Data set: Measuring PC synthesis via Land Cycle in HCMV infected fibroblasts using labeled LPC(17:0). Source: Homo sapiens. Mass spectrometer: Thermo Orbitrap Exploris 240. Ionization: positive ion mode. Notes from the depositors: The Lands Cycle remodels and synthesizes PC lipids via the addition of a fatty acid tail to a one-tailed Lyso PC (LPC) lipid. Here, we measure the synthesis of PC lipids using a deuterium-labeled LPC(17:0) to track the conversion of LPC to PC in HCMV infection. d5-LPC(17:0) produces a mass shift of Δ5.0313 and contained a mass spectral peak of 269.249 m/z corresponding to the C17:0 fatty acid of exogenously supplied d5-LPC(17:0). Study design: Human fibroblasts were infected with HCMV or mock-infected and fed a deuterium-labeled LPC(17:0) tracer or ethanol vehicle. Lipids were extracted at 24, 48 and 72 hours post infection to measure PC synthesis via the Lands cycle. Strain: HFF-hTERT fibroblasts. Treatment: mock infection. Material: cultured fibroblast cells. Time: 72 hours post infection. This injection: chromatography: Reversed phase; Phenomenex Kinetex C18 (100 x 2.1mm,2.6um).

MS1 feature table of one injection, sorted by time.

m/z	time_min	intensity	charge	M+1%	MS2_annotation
827.6340	8.03	7.7e5	-	-
794.5680	8.04	5.2e5	-	-	C45H80NO8P [M+H]+
811.6021	8.06	1.4e6	-	-
826.6323	8.06	1.1e6	-	-
734.6060	8.07	1.3e6	1	51
773.6538	8.07	6.0e5	1	38
796.6617	8.07	5.9e5	1	42
568.5663	8.10	7.3e5	1	43	Cer 36:0;O2, C36H73NO3 [M+H]+
584.5248	8.10	6.9e5	1	54
589.4804	8.10	5.2e5	1	50
754.5748	8.11	3.5e6	1	46	C43H81NO7P+
776.5576	8.12	1.3e6	1	46
668.6190	8.12	4.9e5	1	57
799.6686	8.13	7.6e6	1	52
814.6321	8.13	6.8e6	1	57
684.2031	8.13	2.5e6	1	60
821.6489	8.13	8.6e5	1	46
778.5728	8.14	5.3e5	1	55
1136.8026	8.15	1.6e6	1	64
756.5890	8.15	1.2e6	1	52
1158.7842	8.15	1.1e6	1	69
831.6636	8.15	8.8e5	-	-
819.6633	8.18	1.8e6	-	-
764.5744	8.21	1.6e7	1	54
680.4803	8.21	7.0e6	1	46
750.5588	8.21	4.3e6	1	55
722.5274	8.21	1.7e6	1	49
610.5406	8.21	1.4e6	1	50
736.5429	8.21	7.8e5	1	42
694.6346	8.21	7.4e5	1	65
782.6509	8.21	6.3e5	1	36
707.4911	8.21	5.8e5	1	54
663.4537	8.22	2.7e7	1	45
685.4356	8.22	2.8e6	1	43
760.6215	8.22	1.3e6	1	43	C43H86NO7P [M+H]+
820.6661	8.22	1.2e6	1	26
615.4961	8.22	8.3e5	1	54
730.5746	8.23	1.2e6	1	50
798.6817	8.23	5.9e5	-	-
660.5928	8.23	5.0e5	1	48
565.5667	8.24	4.4e6	1	40	C36H73N2O2+
825.6847	8.24	1.0e6	1	43
666.6872	8.24	1.0e6	1	53
784.6660	8.24	5.0e5	1	65
798.6007	8.27	8.2e5	-	-	C45H85NO8P+
807.6636	8.28	2.6e6	1	51
810.6820	8.28	1.3e6	1	42	HexCer 42:2;O2, C48H91NO8 [M+H]+
832.6643	8.29	1.4e6	1	52
802.6334	8.30	2.3e6	1	60	C45H88NO8P [M+H]+
840.6478	8.30	8.2e5	1	71
801.6846	8.31	7.8e6	1	51
787.6687	8.31	3.3e6	1	48
823.6664	8.31	1.3e6	1	56
798.6369	8.31	5.0e5	-	-	C46H88NO7P [M+H]+
768.5904	8.33	1.0e6	1	44
563.5033	8.33	5.9e5	1	47
603.5720	8.33	5.2e5	1	48
598.5407	8.34	1.2e6	1	47	DG 33:1, C36H68O5 [M+NH4]+
603.4961	8.34	1.0e6	1	48
682.6346	8.34	8.7e5	1	65
813.6844	8.36	1.7e7	1	52	SM 42:2;O2, C47H93N2O6P [M+H]+
835.6658	8.36	2.7e6	1	50	C47H93N2NaO6P+
748.6213	8.36	8.1e5	1	54
974.7501	8.36	7.5e5	1	58	Hex2Cer 42:1;O2, C54H103NO13 [M+H]+
996.7315	8.36	5.2e5	1	61
828.6480	8.37	9.8e5	1	65	C47H90NO8P [M+H]+
614.5354	8.40	1.4e7	1	38	C36H72NO6+
619.4907	8.40	3.8e6	1	40
425.3626	8.40	3.1e6	1	30	C26H49O4+
698.6294	8.42	1.1e7	1	48
684.6139	8.42	2.3e6	1	43
453.3939	8.42	2.1e6	1	29	C28H53O4+
656.5824	8.42	1.4e6	1	43
812.6978	8.44	7.4e5	-	-
774.6370	8.44	5.4e5	-	-	C44H89NO7P+
624.5563	8.45	1.1e6	1	60	DG 35:2, C38H70O5 [M+NH4]+
834.6805	8.45	8.4e5	-	-
629.5116	8.45	8.3e5	1	50
708.6503	8.45	6.9e5	1	64
798.6820	8.45	5.8e5	1	31
642.5666	8.46	5.1e6	1	44	C38H76NO6+
726.6608	8.46	3.5e6	1	46
647.5222	8.46	1.2e6	1	36
820.6644	8.46	6.8e5	-	-
712.6452	8.46	6.4e5	1	48
839.7003	8.46	6.0e5	1	52
586.5403	8.48	7.4e5	1	47
551.5033	8.49	1.7e6	1	40
591.4958	8.49	1.3e6	1	45
789.6845	8.49	1.1e6	1	50	C45H93N2O6P [M+H]+
670.6346	8.49	9.2e5	1	39
821.6789	8.52	6.7e5	-	-
662.6084	8.53	1.2e6	1	54	C42H80NO4+
816.6509	8.53	7.2e5	1	59	C46H90NO8P [M+H]+
816.7034	8.54	3.7e6	1	27
758.2221	8.54	1.8e6	1	67
837.6820	8.56	1.3e6	1	47	C47H95N2O6P [M+Na]+
815.7000	8.57	6.8e6	-	-	SM 42:1;O2, C47H95N2O6P [M+H]+
617.5875	8.57	1.6e6	1	42
622.5430	8.57	1.1e6	1	41
701.6816	8.57	1.1e6	1	45
582.5503	8.57	5.9e5	1	44
612.5563	8.58	2.6e6	1	49	DG 34:1, C37H70O5 [M+NH4]+
827.7000	8.58	2.6e6	1	51
617.5117	8.58	1.9e6	1	44
696.6503	8.58	1.9e6	1	51
577.5191	8.58	9.4e5	1	50	C37H69O4+
646.6135	8.59	1.0e6	1	46	C42H79NO3 [M+H]+
822.6816	8.59	5.7e5	1	27
628.6026	8.60	9.6e5	1	45	C42H78NO2+
842.6637	8.60	5.0e5	-	-	C48H92NO8P [M+H]+
668.5959	8.60	4.9e5	1	51
834.6797	8.68	1.2e6	1	45
812.6978	8.68	1.0e6	-	-	HexCer 42:1;O2, C48H93NO8 [M+H]+
638.5720	8.68	8.9e5	1	49	DG 36:2, C39H72O5 [M+NH4]+
643.5275	8.68	5.9e5	1	49
722.6662	8.69	5.2e5	1	62
600.5563	8.70	1.1e6	1	46	DG 33:0, C36H70O5 [M+NH4]+
634.6135	8.70	8.8e5	1	43	Cer 41:2;O2, C41H79NO3 [M+H]+
684.6503	8.70	8.5e5	1	56
605.5117	8.71	1.0e6	1	46
593.5981	8.71	1.0e6	1	44	C38H77N2O2+
616.6027	8.71	9.3e5	1	41	C41H78NO2+
565.5191	8.71	7.2e5	1	41
803.7003	8.75	1.2e6	1	52
829.7158	8.78	1.9e6	1	53
715.6973	8.79	5.4e5	1	47
626.5720	8.80	1.0e6	1	55	DG 35:1, C38H72O5 [M+NH4]+
631.6031	8.80	8.6e5	1	42
631.5274	8.80	8.1e5	1	59
636.5587	8.80	6.4e5	1	37
710.6660	8.80	6.3e5	1	68
841.7158	8.85	1.0e6	1	56	C49H98N2O6P+
636.6291	8.88	1.5e6	1	44
604.6028	8.88	1.3e6	1	46	C40H78NO2+
622.6134	8.88	1.1e6	1	45	Cer 40:1;O2, C40H79NO3 [M+H]+
644.5954	8.88	6.7e5	1	36
642.5667	8.91	8.1e6	1	42	C38H76NO6+
726.6607	8.91	5.3e6	1	48
647.5221	8.91	2.2e6	1	40
832.2406	8.91	1.3e6	1	77
453.3939	8.91	1.1e6	1	28	C28H53O4+
712.6451	8.91	9.5e5	1	51
481.4251	8.91	6.6e5	1	34	C30H57O4+
684.6136	8.91	6.5e5	1	52
648.6289	8.93	5.9e6	1	46	Cer 42:2;O2, C42H81NO3 [M+H]+
670.6127	8.93	2.3e6	1	45
749.7496	8.93	1.8e6	1	53
630.6183	8.94	4.4e6	1	48	C42H80NO2+
698.6657	8.96	7.2e6	1	48	C43H88NO5+
684.6501	8.96	1.2e6	1	51
817.7152	8.96	1.2e6	1	57	SM 42:0;O2, C47H97N2O6P [M+H]+
656.6185	8.96	8.0e5	1	49
341.3050	8.96	7.1e5	1	24	C21H41O3+
1216.0653	8.96	7.0e5	1	78
579.5345	8.97	1.3e7	1	41	C37H71O4+
619.5270	8.97	7.8e6	1	40
614.5717	8.97	6.0e6	1	41
313.2737	8.97	4.9e5	1	20	C19H37O3+
624.6290	9.03	5.5e5	1	41	Cer 40:0;O2, C40H81NO3 [M+H]+
640.5877	9.06	7.5e5	1	42	DG 36:1, C39H74O5 [M+NH4]+
645.5430	9.06	5.4e5	1	49
675.5536	9.07	6.2e5	1	43
670.5979	9.08	2.8e6	1	44
754.6922	9.08	1.6e6	1	52	C46H92NO6+
650.6448	9.10	2.2e6	1	47
672.6270	9.10	5.4e5	1	54
636.6291	9.11	7.5e5	1	44	Cer 41:1;O2, C41H81NO3 [M+H]+
618.6185	9.11	7.1e5	1	49	C41H80NO2+
662.6449	9.16	5.2e5	1	52	Cer 43:2;O2, C43H83NO3 [M+H]+
906.2596	9.24	6.3e5	1	89
638.6448	9.27	7.5e5	1	42
664.6605	9.32	6.9e5	1	46
650.6447	9.34	3.1e6	1	46	Cer 42:1;O2, C42H83NO3 [M+H]+
632.6340	9.34	2.7e6	1	50	C42H82NO2+
672.6267	9.34	1.6e6	1	45
751.7653	9.34	1.1e6	1	57
675.5535	9.39	1.2e6	1	43
670.5979	9.40	5.3e6	1	46
754.6919	9.41	3.5e6	1	51	C46H92NO6+
740.6763	9.41	6.2e5	1	62
607.5656	9.43	3.3e7	1	42	C39H75O4+
642.6029	9.43	1.7e7	1	41
341.3050	9.43	3.4e6	1	26	C21H41O3+
1272.1279	9.43	2.7e6	1	89
715.5462	9.43	8.6e5	1	52
663.5324	9.43	8.2e5	1	38
625.5767	9.43	5.7e5	1	54
770.7040	9.43	5.0e5	1	50
1267.1727	9.43	4.9e5	1	97
647.5582	9.44	1.6e7	1	43
726.6969	9.44	1.5e7	1	49
712.6813	9.44	2.4e6	1	51
684.6500	9.44	1.7e6	1	43
698.6654	9.44	6.5e5	1	50
652.6602	9.49	9.4e5	1	48	Cer 42:0;O2, C42H85NO3 [M+H]+
698.6296	9.64	1.9e6	1	44	C42H84NO6+
782.7235	9.64	1.2e6	1	54	C48H96NO6+
647.4589	9.67	1.5e6	1	48
698.6295	9.89	2.9e6	1	48
782.7234	9.89	1.9e6	1	56	C48H96NO6+
703.5848	9.89	7.2e5	1	46
647.4588	9.96	4.0e6	1	48
810.7547	10.17	5.9e5	1	50
726.6609	10.35	1.4e6	1	51	C44H88NO6+
810.7547	10.35	9.3e5	1	58
754.6922	10.81	6.6e5	1	50	C46H92NO6+
894.7545	11.25	1.2e6	1	63
978.8481	11.25	1.1e6	1	66
890.8170	11.26	8.2e5	1	77
806.7233	11.27	8.1e5	1	65	TG 47:2, C50H92O6 [M+NH4]+
880.7176	11.30	1.5e6	1	61
964.8099	11.30	9.1e5	1	72
832.7390	11.39	8.8e5	1	67
916.8326	11.39	7.3e5	1	82
878.8170	11.39	5.9e5	1	77	C55H108NO6+
794.7233	11.40	6.0e5	1	74
954.8479	11.45	4.9e5	-	-
870.7545	11.46	6.7e5	-	-	TG 52:5, C55H96O6 [M+NH4]+
820.7389	11.50	1.6e6	1	71	TG 48:2, C51H94O6 [M+NH4]+
904.8325	11.50	1.3e6	1	91
896.7701	11.52	4.8e6	1	62	TG 54:6, C57H98O6 [M+NH4]+
980.8637	11.52	3.4e6	1	70
901.7253	11.52	1.4e6	1	60
966.8481	11.52	8.1e5	1	67
858.7544	11.57	5.9e5	1	73	TG 51:4, C54H96O6 [M+NH4]+
851.7101	11.61	5.4e5	1	75
846.7546	11.63	2.0e6	1	75	TG 50:3, C53H96O6 [M+NH4]+
808.7388	11.63	8.6e5	1	69
930.8481	11.64	1.8e6	1	74
892.8326	11.64	7.6e5	1	71
851.7859	11.64	4.8e5	1	54
834.7545	11.72	2.3e6	1	73	TG 49:2, C52H96O6 [M+NH4]+
918.8482	11.72	1.7e6	1	79
839.7859	11.72	6.6e5	1	56
839.7101	11.72	6.4e5	1	69
923.8796	11.72	5.2e5	1	61
877.7255	11.74	1.4e6	1	63
796.7390	11.74	5.1e5	1	60	TG 46:0, C49H94O6 [M+NH4]+
872.7700	11.75	5.1e6	1	67
956.8636	11.75	3.8e6	1	70
942.8480	11.75	9.1e5	1	65
968.8637	11.76	1.2e6	1	82
884.7700	11.76	1.0e6	1	75	TG 53:5, C56H98O6 [M+NH4]+
714.6183	11.80	8.6e5	1	52
798.7122	11.80	6.5e5	1	60
861.7741	11.81	2.3e6	-	-
944.8636	11.81	2.2e6	1	78
827.7857	11.83	5.9e5	1	55
898.7855	11.84	5.1e6	1	66	TG 54:5, C57H100O6 [M+NH4]+
860.7700	11.84	2.9e6	-	-	TG 51:3, C54H98O6 [M+NH4]+
982.8792	11.84	2.7e6	1	72
822.7545	11.84	2.1e6	1	61	TG 48:1, C51H96O6 [M+NH4]+
903.7409	11.84	1.4e6	1	62
906.8481	11.84	1.3e6	1	68
865.8016	11.84	8.7e5	1	62
865.7257	11.84	8.3e5	1	70
862.7778	11.84	7.8e5	1	28
827.7101	11.84	5.5e5	1	61
645.5580	11.87	1.1e6	1	46
369.3516	11.88	1.0e6	1	29
724.6968	11.88	5.8e5	1	49
690.6183	11.90	5.8e5	1	60
853.8013	11.91	1.3e6	1	55
937.8951	11.91	8.0e5	1	66
774.7124	11.91	6.3e5	1	59
919.8519	11.92	5.3e5	-	-
848.7702	11.95	4.9e6	1	74	TG 50:2, C53H98O6 [M+NH4]+
932.8638	11.95	3.7e6	1	70
853.7258	11.95	1.4e6	1	67
918.8476	11.95	7.5e5	-	-
886.7855	12.02	1.2e6	1	76	TG 53:4, C56H100O6 [M+NH4]+
666.6184	12.02	9.8e5	1	53
671.5736	12.02	9.6e5	1	49
750.7124	12.02	9.6e5	1	52	C51H92NO2+
874.7858	12.03	8.1e6	1	69
958.8793	12.03	6.1e6	1	79
879.8172	12.03	1.3e6	1	55
963.9107	12.03	9.7e5	1	66
916.8327	12.03	7.1e5	1	81
879.7411	12.05	2.0e6	1	70
836.7702	12.05	1.7e6	1	70	TG 49:1, C52H98O6 [M+NH4]+
920.8638	12.05	1.4e6	1	82
841.8014	12.05	6.4e5	1	55
925.8948	12.05	5.9e5	1	47
970.8792	12.10	1.4e6	1	78
891.8180	12.10	6.6e5	1	68
659.5737	12.12	5.5e5	1	45
867.8171	12.13	2.6e6	1	61
951.9108	12.13	2.0e6	-	-
900.8013	12.16	6.5e6	1	70
867.7415	12.16	1.1e6	1	76
984.8948	12.17	5.2e6	1	72
862.7859	12.17	5.0e6	1	76
946.8794	12.17	4.3e6	1	88
824.7702	12.17	1.6e6	1	66
908.8641	12.17	1.6e6	1	77
905.7567	12.17	1.6e6	1	67
952.9141	12.17	1.4e6	-	-
912.8012	12.17	1.1e6	1	85	TG 55:5, C58H102O6 [M+NH4]+
996.8949	12.17	8.6e5	1	74
942.8483	12.17	6.9e5	1	68
905.8339	12.17	6.0e5	1	61
937.8937	12.17	5.2e5	1	60
972.8947	12.24	1.7e6	1	88
893.7570	12.24	7.0e5	1	88
888.8014	12.25	2.6e6	1	83	TG 53:3, C56H102O6 [M+NH4]+
893.8333	12.25	1.0e6	1	54
855.8168	12.25	7.8e5	1	54
977.9263	12.25	5.4e5	1	74
850.7858	12.27	4.4e6	1	65
934.8795	12.27	3.3e6	1	76
855.7414	12.27	1.0e6	1	65
920.8635	12.27	6.6e5	1	75
726.7125	12.28	5.0e5	1	59
647.5738	12.29	1.3e6	1	56
881.8326	12.34	2.3e6	1	58
965.9264	12.34	1.5e6	1	59
926.8168	12.34	7.4e5	-	-	TG 56:5, C59H104O6 [M+NH4]+
886.7880	12.34	5.0e5	1	58
881.7568	12.35	2.1e6	1	70
876.8014	12.38	1.1e7	1	66	TG 52:2, C55H102O6 [M+NH4]+
960.8950	12.38	7.2e6	1	81
369.3516	12.38	4.4e6	1	28
673.5893	12.38	3.8e6	1	46
752.7280	12.38	3.8e6	1	58
668.6340	12.38	3.6e6	1	47
946.8794	12.38	2.0e6	1	68
918.8481	12.38	8.8e5	-	-
919.8500	12.38	8.7e5	-	-
1324.1895	12.38	8.5e5	1	94
838.7858	12.38	8.1e5	1	63	TG 49:0, C52H100O6 [M+NH4]+
927.8207	12.38	7.2e5	-	-
923.8823	12.38	6.6e5	1	41
738.7121	12.38	6.1e5	1	62
922.8800	12.38	5.9e5	-	-
1011.9145	12.38	5.3e5	1	45
1319.2345	12.38	5.2e5	1	98
914.8168	12.43	8.1e5	1	82	TG 55:4, C58H104O6 [M+NH4]+
998.9105	12.43	5.9e5	1	80
902.8170	12.46	7.3e6	1	65	TG 54:3, C57H104O6 [M+NH4]+
986.9107	12.46	4.6e6	1	76
907.7722	12.46	1.8e6	1	67
944.8637	12.46	5.6e5	1	79
869.8328	12.47	1.2e6	1	56
953.9264	12.47	9.0e5	1	65
907.8488	12.47	5.8e5	1	63
864.8016	12.48	2.8e6	1	70
948.8952	12.48	2.1e6	1	75
869.7572	12.48	7.1e5	1	78
895.8486	12.55	7.9e5	1	71
979.9421	12.55	7.0e5	1	70
890.8172	12.56	1.5e6	1	83
974.9105	12.58	1.3e6	1	86
936.8953	12.59	1.4e6	1	79
852.8016	12.61	1.7e6	1	66
928.8327	12.64	6.3e5	1	73	TG 56:4, C59H106O6 [M+NH4]+
916.8326	12.67	6.0e5	1	81	TG 55:3, C58H106O6 [M+NH4]+
962.9107	12.68	2.1e6	1	75
878.8171	12.69	2.9e6	1	66	TG 52:1, C55H104O6 [M+NH4]+
883.7726	12.69	8.2e5	1	65
988.9262	12.76	2.0e6	1	72
974.9106	12.76	4.9e5	-	-
904.8327	12.77	2.4e6	1	67
909.7880	12.77	6.7e5	1	72
950.9108	12.82	1.5e6	1	76
866.8173	12.82	1.4e6	1	67
1014.9420	12.83	5.0e5	1	87
931.8516	12.83	4.9e5	1	49
930.8484	12.87	5.9e5	-	-
880.8329	13.01	9.8e5	1	65	TG 52:0, C55H106O6 [M+NH4]+
964.9264	13.01	8.9e5	1	72
906.8484	13.10	5.6e5	1	66	TG 54:1, C57H108O6 [M+NH4]+
908.8641	13.42	1.1e6	1	64
992.9577	13.42	9.5e5	1	76
489.2247	17.06	6.2e5	-	-
381.1674	17.07	5.9e5	-	-
493.4082	17.25	7.3e5	-	-
441.2248	17.36	1.0e6	-	-
400.1813	17.43	4.9e5	-	-
376.2119	17.89	8.1e5	-	-
399.1779	17.97	2.1e6	-	-
436.2694	18.03	7.0e5	-	-
478.3164	18.03	5.0e5	-	-
394.2226	18.10	1.1e6	-	-
358.2013	18.11	7.4e5	-	-
492.4047	20.34	2.2e6	-	-
478.3891	20.34	5.9e5	-	-
413.2663	21.66	6.9e5	-	-
257.2668	27.00	1.2e6	-	-
256.2634	27.06	6.6e6	-	-
284.2947	27.27	6.2e6	1	20
391.2844	27.51	7.8e6	1	25
492.4046	27.51	5.1e6	1	33
413.2663	27.51	3.0e6	1	26
478.3890	27.51	9.3e5	1	35
450.3578	27.51	5.7e5	1	25
338.3418	27.61	3.0e6	1	24	C22H43NO [M+H]+
419.3157	27.74	5.6e5	1	32
